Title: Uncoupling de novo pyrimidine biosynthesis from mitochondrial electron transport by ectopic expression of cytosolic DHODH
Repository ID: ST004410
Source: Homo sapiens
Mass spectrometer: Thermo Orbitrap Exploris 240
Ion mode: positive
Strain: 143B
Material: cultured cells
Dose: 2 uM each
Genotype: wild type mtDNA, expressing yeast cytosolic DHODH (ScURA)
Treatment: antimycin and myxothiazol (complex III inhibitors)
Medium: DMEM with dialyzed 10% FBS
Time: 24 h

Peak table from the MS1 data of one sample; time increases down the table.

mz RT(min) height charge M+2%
527.047 11.81 8.0e4 - -
219.083 11.81 7.0e4 - -
373.065 11.82 1.8e5 - -
212.099 11.82 1.2e5 - -
102.128 11.82 1.1e5 - -
386.207 11.82 9.7e4 - -
395.047 11.82 8.9e4 - -
175.114 11.85 2.0e5 - -
130.097 11.85 1.1e5 - -
571.011 11.85 6.8e4 - -
176.116 11.87 3.0e5 - -
213.094 11.89 6.8e4 - -
212.212 11.90 6.0e4 - -
175.124 11.92 1.2e5 - -
113.107 11.92 1.1e5 - -
213.095 11.96 7.5e4 - -
147.076 12.03 8.0e5 - -
136.062 12.03 7.1e5 - -
142.948 12.03 3.9e5 - -
130.050 12.03 2.1e5 - -
70.065 12.03 1.4e5 - -
111.055 12.03 1.3e5 - -
112.087 12.03 1.3e5 - -
109.064 12.03 1.3e5 - -
127.098 12.03 1.3e5 - -
117.066 12.03 6.6e4 - -
87.092 12.03 6.6e4 - -
212.088 12.03 6.4e4 - -
123.040 12.07 1.0e5 - -
340.894 12.14 2.1e5 - -
318.912 12.14 1.9e5 - -
316.285 12.14 7.2e4 - -
330.264 12.14 7.1e4 - -
494.876 12.14 6.4e4 - -
209.033 12.18 9.8e4 - -
255.018 12.18 8.0e4 - -
213.094 12.18 5.9e4 - -
115.123 12.21 1.4e5 - -
212.090 12.21 7.3e4 - -
411.918 12.25 7.7e4 - -
176.967 12.25 6.4e4 - -
387.961 12.29 1.2e5 - -
841.785 12.29 6.2e4 - -
253.023 12.32 2.1e5 - -
137.071 12.34 5.8e5 - -
110.071 12.34 2.9e5 - -
340.894 12.34 2.1e5 - -
318.912 12.34 1.8e5 - -
108.056 12.34 1.3e5 - -
109.064 12.34 1.2e5 - -
494.876 12.34 6.6e4 - -
563.925 12.37 9.9e4 - -
416.873 12.43 1.0e5 - -
339.264 12.56 3.5e5 - -
212.098 12.57 1.7e5 - -
284.170 12.60 3.2e5 - -
176.967 12.60 6.7e4 - -
212.090 12.60 6.6e4 - -
340.894 12.67 9.3e4 - -
213.094 12.68 6.0e4 - -
378.285 12.73 9.7e4 - -
529.903 12.74 5.9e4 - -
394.892 12.76 6.1e4 - -
296.971 12.82 6.1e4 - -
552.845 12.84 1.1e5 - -
213.094 12.84 6.3e4 - -
273.955 12.85 7.6e4 - -
212.088 12.85 6.1e4 - -
408.855 12.87 1.2e5 - -
397.993 12.88 1.3e5 - -
566.845 12.90 1.3e5 - -
212.101 12.92 6.1e4 - -
314.944 12.96 8.8e4 - -
227.201 12.98 1.4e5 - -
315.942 12.99 1.8e5 - -
255.945 12.99 1.8e5 - -
280.994 13.02 2.0e5 - -
354.940 13.02 1.4e5 - -
574.827 13.04 8.9e4 - -
194.085 13.06 1.1e6 - -
148.097 13.06 1.5e5 - -
259.966 13.09 1.2e5 - -
425.882 13.09 7.2e4 - -
704.863 13.17 3.6e5 - -
390.891 13.17 7.8e4 - -
177.975 13.23 9.3e4 - -
585.817 13.23 8.4e4 - -
588.827 13.23 7.8e4 - -
119.070 13.23 6.3e4 - -
392.915 13.24 1.1e5 - -
390.882 13.26 8.4e4 - -
584.819 13.27 1.2e5 - -
550.869 13.29 1.5e5 - -
431.909 13.29 9.5e4 - -
176.966 13.29 6.0e4 - -
213.095 13.31 6.1e4 - -
274.915 13.31 5.9e4 - -
552.858 13.32 1.2e5 - -
273.917 13.32 1.1e5 - -
880.827 13.34 7.8e4 - -
288.253 13.34 6.5e4 - -
340.894 13.35 2.2e5 - -
175.119 13.35 1.8e5 - -
264.899 13.38 1.0e5 - -
213.095 13.38 6.1e4 - -
163.133 13.42 9.9e4 - -
396.887 13.45 1.2e5 - -
574.839 13.45 1.0e5 - -
158.961 13.46 1.4e5 - -
239.967 13.46 9.9e4 - -
393.920 13.49 1.0e5 - -
414.863 13.51 1.0e5 - -
214.927 13.51 7.8e4 - -
369.962 13.51 7.4e4 - -
409.853 13.52 1.2e5 - -
222.029 13.54 1.0e5 - -
178.975 13.54 9.1e4 - -
374.905 13.56 1.1e5 - -
176.966 13.56 6.7e4 - -
376.893 13.57 9.8e4 - -
212.089 13.57 6.9e4 - -
572.851 13.59 8.3e4 - -
430.837 13.60 9.8e4 - -
213.095 13.62 6.5e4 - -
176.974 13.63 1.8e5 - -
176.967 13.65 9.0e4 - -
212.090 13.65 8.0e4 - -
289.237 13.65 8.0e4 - -
277.927 13.65 7.7e4 - -
342.212 13.65 6.2e4 - -
235.966 13.67 2.6e5 - -
299.258 13.67 1.1e5 - -
606.801 13.67 8.1e4 - -
726.846 13.70 3.6e5 - -
398.875 13.70 1.1e5 - -
340.268 13.70 8.3e4 - -
257.978 13.71 1.9e5 - -
195.123 13.77 9.9e5 - -
212.149 13.79 7.2e4 - -
290.944 13.81 9.7e4 - -
224.113 13.81 7.8e4 - -
253.216 13.81 7.2e4 - -
240.144 13.82 1.8e5 - -
412.873 13.85 9.0e4 - -
217.998 13.88 6.0e4 - -
213.094 13.88 6.0e4 - -
302.976 13.90 7.6e4 - -
607.799 13.90 6.2e4 - -
438.855 13.92 7.0e4 - -
257.948 13.95 8.2e4 - -
412.864 13.99 7.6e4 - -
176.974 14.01 1.2e5 - -
74.098 14.01 7.0e4 - -
748.828 14.05 2.6e5 - -
176.967 14.07 6.3e4 - -
572.863 14.09 7.6e5 1 5
166.107 14.09 1.3e5 - -
236.909 14.09 8.4e4 - -
269.248 14.09 7.6e4 - -
452.819 14.09 6.4e4 - -
770.810 14.10 1.9e5 - -
420.857 14.10 1.0e5 - -
594.845 14.12 5.6e5 - -
792.792 14.12 1.5e5 - -
814.774 14.12 1.3e5 - -
258.891 14.12 6.7e4 - -
616.827 14.13 4.4e5 - -
340.894 14.13 9.5e4 - -
280.914 14.13 7.9e4 - -
294.865 14.13 7.2e4 - -
440.863 14.15 9.3e5 1 -
638.809 14.15 3.1e5 - -
836.756 14.15 8.8e4 - -
362.876 14.15 8.1e4 - -
164.930 14.15 8.0e4 - -
316.847 14.15 7.7e4 - -
202.925 14.15 7.0e4 - -
858.738 14.15 6.1e4 - -
462.845 14.16 8.7e5 - -
484.827 14.16 3.2e5 - -
660.791 14.16 2.9e5 - -
682.774 14.16 2.4e5 - -
766.756 14.16 1.0e5 - -
322.890 14.16 7.2e4 - -
384.858 14.16 6.5e4 - -
348.881 14.18 3.2e5 - -
546.828 14.18 2.6e5 - -
568.809 14.18 2.0e5 - -
304.892 14.18 1.7e5 - -
630.810 14.18 1.5e5 - -
590.791 14.18 1.3e5 - -
282.910 14.18 1.3e5 - -
410.882 14.18 1.1e5 - -
652.792 14.18 9.5e4 - -
714.792 14.18 7.2e4 - -
506.809 14.18 6.9e4 - -
798.775 14.18 6.3e4 - -
286.881 14.20 9.9e5 - -
326.874 14.20 5.8e5 - -
516.846 14.20 2.3e5 - -
454.846 14.20 2.3e5 - -
432.864 14.20 1.9e5 - -
494.864 14.20 1.7e5 - -
578.847 14.20 1.5e5 - -
736.774 14.20 9.4e4 - -
696.757 14.20 6.2e4 - -
392.845 14.21 3.0e5 - -
538.828 14.21 2.6e5 - -
684.811 14.21 1.9e5 - -
476.828 14.21 1.3e5 - -
622.810 14.21 1.3e5 - -
432.838 14.21 1.0e5 - -
852.776 14.21 7.5e4 - -
582.792 14.21 6.1e4 - -
560.810 14.23 1.6e5 - -
644.793 14.23 1.5e5 - -
706.793 14.23 1.2e5 - -
790.776 14.23 9.8e4 - -
768.793 14.23 6.9e4 - -
728.775 14.23 6.5e4 - -
874.758 14.23 5.9e4 - -
107.070 14.24 8.0e4 - -
753.802 14.24 7.9e4 - -
795.794 14.24 6.8e4 - -
711.812 14.24 6.4e4 - -
261.121 14.27 7.8e4 - -
89.107 14.29 7.3e4 - -
316.188 14.32 1.7e5 - -
186.956 14.34 1.0e5 - -
186.912 14.34 6.9e4 - -
274.898 14.35 3.4e5 - -
68.727 14.35 2.1e5 - -
72.081 14.35 1.9e5 - -
168.941 14.35 1.8e5 - -
255.232 14.35 9.2e4 - -
128.973 14.35 8.9e4 - -
234.077 14.37 6.2e5 - -
61.423 14.37 2.0e5 - -
60.985 14.37 1.7e5 - -
166.975 14.37 1.3e5 - -
85.221 14.38 1.4e5 - -
294.873 14.38 8.2e4 - -
158.165 14.40 2.3e5 - -
62.983 14.40 1.7e5 - -
202.922 14.40 1.3e5 - -
87.044 14.40 1.2e5 - -
185.115 14.40 7.4e4 - -
173.078 14.43 5.4e5 - -
168.941 14.43 4.4e5 - -
370.863 14.43 3.9e5 - -
212.033 14.43 3.4e5 - -
332.869 14.43 1.7e5 - -
600.829 14.43 1.2e5 - -
297.922 14.44 3.4e5 - -
719.305 14.44 2.8e5 - -
226.905 14.44 2.4e5 - -
548.851 14.44 1.5e5 - -
234.924 14.46 8.4e5 - -
793.767 14.46 4.3e5 - -
381.904 14.46 3.8e5 - -
340.893 14.46 3.7e5 - -
706.341 14.46 2.6e5 2 -
814.278 14.46 2.5e5 - -
340.865 14.46 2.1e5 - -
579.865 14.46 1.8e5 - -
358.900 14.46 1.8e5 - -
95.219 14.46 1.2e5 - -
677.815 14.48 6.2e5 - -
625.803 14.48 6.1e5 - -
634.852 14.48 4.9e5 - -
613.340 14.48 4.0e5 - -
824.767 14.48 3.9e5 - -
593.807 14.48 3.6e5 - -
750.305 14.48 3.4e5 - -
261.131 14.48 3.2e5 - -
532.833 14.48 3.1e5 - -
102.974 14.48 3.1e5 - -
837.718 14.48 3.0e5 - -
292.876 14.48 2.8e5 - -
62.981 14.48 2.6e5 - -
171.063 14.48 2.5e5 - -
615.313 14.48 2.5e5 - -
318.888 14.48 2.5e5 - -
85.221 14.48 2.5e5 - -
155.154 14.48 2.1e5 - -
877.749 14.48 2.0e5 - -
765.742 14.48 1.5e5 - -
487.868 14.49 9.9e5 - -
789.821 14.49 9.5e5 - -
527.887 14.49 9.3e5 - -
106.972 14.49 8.1e5 - -
274.936 14.49 7.6e5 - -
709.785 14.49 6.9e5 - -
234.928 14.49 4.3e5 - -
761.295 14.49 4.1e5 2 -
817.722 14.49 3.8e5 - -
635.322 14.49 3.5e5 - -
832.314 14.49 2.8e5 - -
779.834 14.49 2.7e5 - -
896.288 14.49 2.4e5 - -
612.870 14.49 2.3e5 - -
401.899 14.49 1.6e5 - -
215.089 14.49 1.6e5 - -
85.535 14.49 1.5e5 - -
128.962 14.49 1.5e5 - -
666.775 14.49 1.3e5 - -
68.093 14.49 1.0e5 - -
550.838 14.51 1.0e6 - -
464.857 14.51 1.0e6 - -
833.785 14.51 1.0e6 - -
831.812 14.51 8.2e5 - -
826.740 14.51 8.0e5 - -
770.314 14.51 7.5e5 1 -
442.901 14.51 7.2e5 - -
865.287 14.51 4.9e5 - -
226.925 14.51 4.8e5 - -
656.834 14.51 4.6e5 - -
499.828 14.51 3.9e5 - -
423.880 14.51 3.8e5 - -
666.822 14.51 3.2e5 - -
678.786 14.51 3.0e5 - -
245.100 14.51 2.8e5 - -
357.909 14.51 2.6e5 - -
845.278 14.51 2.5e5 - -
688.304 14.51 2.5e5 - -
848.722 14.51 2.2e5 - -
274.894 14.51 2.0e5 - -
822.743 14.51 1.9e5 - -
700.767 14.51 1.7e5 - -
77.644 14.51 1.7e5 - -
632.830 14.51 1.5e5 - -
560.358 14.51 1.4e5 - -
106.216 14.51 1.3e5 - -
742.758 14.52 1.0e6 - -
667.793 14.52 9.9e5 - -
605.793 14.52 9.8e5 - -
561.829 14.52 9.8e5 - -
747.830 14.52 9.1e5 - -
711.757 14.52 8.9e5 - -
729.794 14.52 8.7e5 1 -
61.423 14.52 6.2e5 - -
731.753 14.52 5.4e5 - -
633.349 14.52 4.7e5 - -
751.776 14.52 4.6e5 - -
466.887 14.52 4.5e5 - -
217.104 14.52 4.4e5 - -
65.870 14.52 4.4e5 - -
79.648 14.52 4.1e5 - -
582.340 14.52 3.7e5 - -
186.957 14.52 3.7e5 - -
792.296 14.52 3.3e5 - -
594.803 14.52 3.2e5 - -
790.323 14.52 2.5e5 - -
712.259 14.52 2.5e5 - -
65.867 14.52 1.9e5 - -
876.279 14.52 1.7e5 - -
773.758 14.52 1.7e5 - -
73.197 14.52 1.7e5 - -
80.869 14.52 1.6e5 - -
79.725 14.52 1.4e5 - -
686.331 14.54 1.0e6 2 -
382.879 14.54 8.9e5 - -
663.848 14.54 8.9e5 - -
801.314 14.54 7.8e5 2 -
812.305 14.54 7.3e5 - -
813.776 14.54 7.1e5 - -
63.428 14.54 6.3e5 - -
855.767 14.54 5.8e5 - -
644.340 14.54 5.1e5 2 -
466.855 14.54 4.9e5 - -
466.843 14.54 4.8e5 - -
68.728 14.54 4.8e5 - -
72.759 14.54 4.7e5 - -
442.875 14.54 3.8e5 - -
75.201 14.54 3.5e5 - -
834.287 14.54 3.4e5 - -
866.732 14.54 3.1e5 - -
677.313 14.54 3.0e5 - -
897.758 14.54 2.9e5 - -
68.312 14.54 2.8e5 - -
678.816 14.54 2.7e5 - -
85.221 14.54 2.6e5 - -
201.073 14.54 2.4e5 - -
70.755 14.54 2.3e5 - -
646.314 14.54 2.2e5 - -
593.331 14.54 2.2e5 - -
668.296 14.54 1.8e5 - -
748.331 14.54 1.8e5 - -
95.219 14.54 1.7e5 - -
91.422 14.54 1.6e5 - -
562.331 14.54 1.6e5 - -
77.205 14.54 1.5e5 - -
84.533 14.54 1.2e5 - -
590.857 14.55 9.4e5 - -
844.776 14.55 9.2e5 - -
645.812 14.55 8.7e5 - -
862.813 14.55 8.6e5 - -
759.323 14.55 8.5e5 2 -
675.341 14.55 7.1e5 2 -
404.887 14.55 7.1e5 - -
